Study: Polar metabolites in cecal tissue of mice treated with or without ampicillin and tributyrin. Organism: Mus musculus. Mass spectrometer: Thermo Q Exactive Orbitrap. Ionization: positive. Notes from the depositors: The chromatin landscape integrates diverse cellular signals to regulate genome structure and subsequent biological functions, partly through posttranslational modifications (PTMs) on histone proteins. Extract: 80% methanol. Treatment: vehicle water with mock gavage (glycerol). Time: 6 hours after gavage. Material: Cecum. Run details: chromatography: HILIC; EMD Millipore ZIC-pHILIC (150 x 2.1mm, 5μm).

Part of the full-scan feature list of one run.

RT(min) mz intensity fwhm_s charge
15.96 233.150 2.2e6 16 1
16.00 428.037 1.2e6 17 1
16.09 203.150 1.1e6 23 1
16.13 212.043 8.7e6 13 1
16.13 219.134 8.4e5 17 1
16.13 608.089 9.7e5 17 1
16.16 194.085 8.5e5 299 -
16.16 90.055 7.1e5 74 -
16.19 132.077 2.8e6 17 1
16.22 353.062 7.1e5 12 1
16.25 114.066 3.6e6 251 1
16.32 142.026 5.6e6 23 1
16.35 283.045 7.8e5 18 1
16.38 319.161 1.2e6 14 1
16.38 234.077 7.4e5 33 1
16.38 59.061 7.4e5 774 -
16.41 242.642 1.4e6 18 2
16.41 164.008 7.4e5 27 1
16.45 250.051 2.0e6 25 1
16.61 161.128 4.3e6 18 1
16.84 189.160 1.4e6 19 -
16.93 205.118 1.4e6 17 1
16.93 86.060 7.7e5 184 -
16.93 100.076 7.0e5 19 -
16.97 90.055 6.4e5 39 -
17.16 508.003 3.2e6 17 1
17.29 308.091 7.3e5 56 -
17.32 364.065 6.8e5 17 1
17.48 90.055 6.3e5 43 -
17.51 123.055 8.5e5 845 -
17.61 246.181 2.2e6 21 1
17.71 309.166 7.6e5 27 -
17.71 100.076 6.1e5 41 -
17.74 277.103 1.3e6 15 1
18.10 60.056 5.6e6 48 -
18.10 84.911 1.7e6 25 -
18.10 100.076 6.0e5 50 -
18.13 175.144 9.4e5 19 1
18.13 86.909 7.0e5 25 -
18.16 161.128 4.4e6 19 1
18.17 471.218 2.4e6 11 1
18.17 635.141 1.4e6 11 1
18.23 613.159 1.6e7 15 1
18.23 651.114 4.5e6 11 1
18.25 307.083 4.6e6 13 2
18.29 509.174 9.8e5 9 1
18.29 689.070 7.3e5 13 1
18.29 727.026 6.6e5 11 1
18.38 250.051 5.3e6 19 1
18.68 176.875 3.7e6 26 -
18.68 178.873 7.8e5 26 -
18.74 94.929 8.4e6 29 -
18.74 96.928 1.4e6 29 -
18.74 122.924 8.2e5 29 -
18.87 160.901 1.6e6 16 -
18.94 78.956 1.8e6 16 -
18.97 144.927 1.8e6 16 1
19.17 128.953 3.6e6 27 1
19.17 64.016 2.1e6 29 1
19.17 62.982 1.5e6 25 -
19.17 90.977 1.5e6 24 1
19.26 147.113 2.0e6 18 -
19.62 175.119 1.5e7 28 1
19.62 100.076 6.5e5 431 -
19.66 185.127 4.0e6 28 -
21.08 90.091 1.2e6 758 1
22.67 188.176 1.1e6 44 1
24.93 151.035 5.9e5 426 1
25.93 100.076 6.4e5 22 -
25.93 144.048 5.9e5 351 1
26.56 100.076 6.4e5 32 -
26.70 100.112 1.9e6 752 -
26.70 79.021 1.3e6 670 -
26.70 88.112 1.2e6 602 1
26.70 74.096 9.2e5 711 -
26.70 102.128 8.9e5 647 -
26.90 276.196 1.4e6 14 1
26.93 172.133 6.8e5 188 1
